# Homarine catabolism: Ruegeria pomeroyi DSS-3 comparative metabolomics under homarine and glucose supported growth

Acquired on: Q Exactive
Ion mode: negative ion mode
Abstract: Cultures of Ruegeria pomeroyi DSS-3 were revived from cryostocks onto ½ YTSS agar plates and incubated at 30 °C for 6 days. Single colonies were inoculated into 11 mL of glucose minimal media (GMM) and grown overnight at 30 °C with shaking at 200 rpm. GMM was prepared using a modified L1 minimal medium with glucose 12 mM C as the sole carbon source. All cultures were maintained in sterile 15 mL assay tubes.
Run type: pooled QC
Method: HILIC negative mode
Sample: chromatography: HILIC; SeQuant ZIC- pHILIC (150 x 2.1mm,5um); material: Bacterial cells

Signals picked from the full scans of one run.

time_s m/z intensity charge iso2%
1156 121.0395 8.1e4 - -
1156 96.9588 2.6e5 - -
1158 61.0169 1.7e5 - -
1158 134.0348 1.6e5 1 -
1158 105.0445 1.5e5 - -
1158 118.0398 1.4e5 - -
1158 100.9843 1.1e5 - -
1158 90.0085 7.3e4 - -
1158 73.0282 6.5e4 - -
1159 91.0207 9.6e4 - -
1159 61.0168 1.4e5 - -
1160 214.0812 7.4e4 - -
1161 61.0005 8.4e4 - -
1161 90.9700 3.5e5 - -
1161 61.0170 1.4e5 - -
1161 87.0438 8.5e4 - -
1162 122.0346 1.1e5 - -
1162 136.0504 1.3e5 - -
1163 122.0347 1.2e5 - -
1164 112.9843 1.9e5 - -
1165 61.0173 1.5e5 - -
1166 61.0167 1.9e5 - -
1166 122.0347 1.6e5 - -
1166 136.0504 1.5e5 - -
1168 81.0445 2.7e5 - -
1168 61.0174 7.0e4 - -
1169 96.9588 2.4e5 - -
1169 198.9535 9.0e4 - -
1169 93.0333 8.5e4 - -
1170 81.0445 2.9e5 - -
1170 122.0347 1.4e5 - -
1171 258.9208 8.3e4 - -
1171 61.0166 2.6e5 - -
1171 211.9122 5.9e4 - -
1172 61.0173 2.6e5 - -
1172 90.9700 3.3e5 - -
1172 66.0084 8.3e4 - -
1172 61.0168 2.4e5 - -
1172 122.0347 1.4e5 - -
1173 96.9588 2.2e5 - -
1176 61.0163 1.6e5 - -
1177 61.0171 2.0e5 - -
1178 96.9588 2.1e5 - -
1180 61.0166 1.4e5 - -
1183 61.0165 7.4e4 - -
1184 91.0288 3.0e5 - -
1184 136.0505 1.7e5 1 -
1184 65.0132 1.6e5 - -
1184 122.0347 1.5e5 1 -
1184 108.0190 8.3e4 - -
1184 81.0445 2.7e5 - -
1184 82.0285 2.1e5 - -
1184 92.0241 1.9e5 - -
1185 61.0161 6.8e4 - -
1185 100.9843 8.0e4 - -
1187 61.0162 6.9e4 - -
1187 99.9245 7.5e4 - -
1188 61.0167 2.8e5 - -
1188 61.0164 2.5e5 - -
1189 81.0445 3.1e5 - -
1190 96.9588 2.5e5 - -
1192 122.0347 1.5e5 - -
1193 81.0445 3.1e5 - -
1193 61.0165 1.9e5 - -
1193 65.0132 1.5e5 - -
1194 91.0288 3.2e5 - -
1194 68.0129 2.2e5 - -
1194 92.0241 2.0e5 - -
1194 86.0234 1.5e5 - -
1194 66.0084 1.0e5 - -
1194 138.0661 8.2e4 - -
1194 105.0445 1.5e5 - -
1194 120.0554 1.5e5 - -
1194 61.0166 2.8e5 - -
1194 118.0398 1.7e5 - -
1194 61.0005 7.1e4 - -
1194 119.0238 6.2e4 - -
1194 123.0551 1.3e5 - -
1195 61.0166 2.4e5 - -
1195 90.0084 7.4e4 - -
1196 61.0173 1.5e5 - -
1196 61.0006 7.3e4 - -
1198 65.0132 1.6e5 - -
1198 92.0241 2.1e5 - -
1198 122.0347 2.1e5 - -
1199 143.9145 7.3e4 - -
1200 100.9843 1.2e5 - -
1200 85.9983 7.7e4 - -
1200 118.9408 7.1e4 - -
1200 134.8935 6.2e4 - -
1203 87.0438 8.7e4 - -
1203 61.0165 1.5e5 - -
1204 122.0347 1.9e5 - -
1204 120.0555 1.7e5 - -
1204 61.0174 9.3e4 - -
1205 81.0445 3.2e5 - -
1206 137.0345 6.8e4 - -
1207 61.0166 8.0e4 - -
1207 81.0445 3.1e5 - -
1207 82.0285 2.4e5 - -
1207 214.0800 8.1e4 - -
1207 61.0007 7.6e4 - -
1208 61.0168 7.9e4 - -
1210 122.0347 1.5e5 - -
1210 122.0347 1.2e5 - -
1210 61.0168 8.6e4 - -
1211 143.1066 9.9e4 - -
1213 122.0347 1.6e5 1 -
1213 120.0554 1.5e5 - -
1214 114.0184 6.6e4 - -
1214 145.0509 3.1e5 - -
1214 92.0241 2.6e5 1 -
1214 68.0129 2.5e5 - -
1214 65.0132 2.2e5 - -
1214 136.0505 2.0e5 - -
1214 122.0347 2.0e5 - -
1214 105.0445 1.7e5 - -
1214 121.0507 1.5e5 - -
1214 107.0238 1.5e5 - -
1214 95.0238 1.4e5 - -
1214 133.0508 1.2e5 - -
1214 99.0187 1.1e5 - -
1214 66.0084 1.1e5 - -
1214 111.0551 1.1e5 - -
1214 65.9972 1.1e5 - -
1214 147.0665 9.2e4 - -
1214 138.0661 9.1e4 - -
1214 111.0187 7.9e4 - -
1214 96.0077 7.4e4 - -
1215 98.0234 1.9e5 - -
1215 108.0190 8.7e4 - -
1215 214.0809 7.1e4 - -
1216 121.0283 6.9e4 - -
1216 61.0168 9.7e4 - -
1217 97.0394 1.0e5 - -
1217 86.0234 1.9e5 - -
1218 96.9761 9.9e4 - -
1218 61.0006 8.7e4 - -
1218 61.0167 1.1e5 - -
1220 86.0234 1.6e5 - -
1221 61.0165 1.8e5 - -
1222 92.0492 7.5e4 - -
1222 112.9843 2.0e5 - -
1222 95.9789 1.3e5 - -
1223 101.0595 9.5e4 - -
1224 123.0551 1.5e5 - -
1224 61.0166 1.0e5 - -
1225 96.9588 2.0e5 - -
1226 81.0445 3.1e5 - -
1226 136.0505 2.4e5 1 -
1226 122.0347 2.2e5 - -
1226 120.0555 1.7e5 1 -
1226 139.0502 6.1e4 - -
1228 122.0347 2.0e5 - -
1229 61.0168 1.8e5 - -
1231 131.0352 1.7e5 - -
1231 90.0084 8.9e4 - -
1232 136.0505 2.0e5 - -
1232 82.0397 1.6e5 - -
1232 118.0398 1.5e5 - -
1232 66.0084 1.3e5 - -
1232 187.0618 7.9e4 - -
1233 81.0445 2.9e5 - -
1233 61.0166 1.6e5 - -
1234 80.9639 1.8e5 - -
1236 76.9687 1.7e5 - -
1236 86.0234 1.7e5 - -
1236 61.0165 1.7e5 - -
1236 61.0169 1.3e5 - -
1237 122.0347 2.0e5 - -
1237 134.0348 1.8e5 - -
1237 123.0551 1.5e5 - -
1237 121.0507 1.4e5 - -
1237 82.0397 1.4e5 - -
1237 107.0431 1.1e5 - -
1238 81.0445 3.0e5 - -
1238 136.0505 2.0e5 - -
1238 86.0234 1.8e5 - -
1238 98.0234 1.8e5 - -
1238 94.9917 1.7e5 - -
1238 95.0238 1.4e5 - -
1238 111.0187 7.6e4 - -
1238 183.1118 2.6e5 - -
1240 61.0173 6.1e4 - -
1241 128.0341 6.4e4 - -
1242 120.0555 1.6e5 1 -
1242 131.0352 1.5e5 - -
1243 61.0165 9.0e4 - -
1244 122.0347 1.7e5 - -
1244 136.0504 2.3e5 - -
1244 98.0234 1.8e5 - -
1247 120.0554 1.3e5 - -
1247 61.0167 1.2e5 - -
1249 81.0445 3.1e5 - -
1249 68.0129 2.5e5 - -
1249 122.0347 2.2e5 - -
1249 86.0234 1.9e5 - -
1249 120.0555 1.8e5 - -
1249 105.0445 1.8e5 - -
1249 107.0238 1.6e5 - -
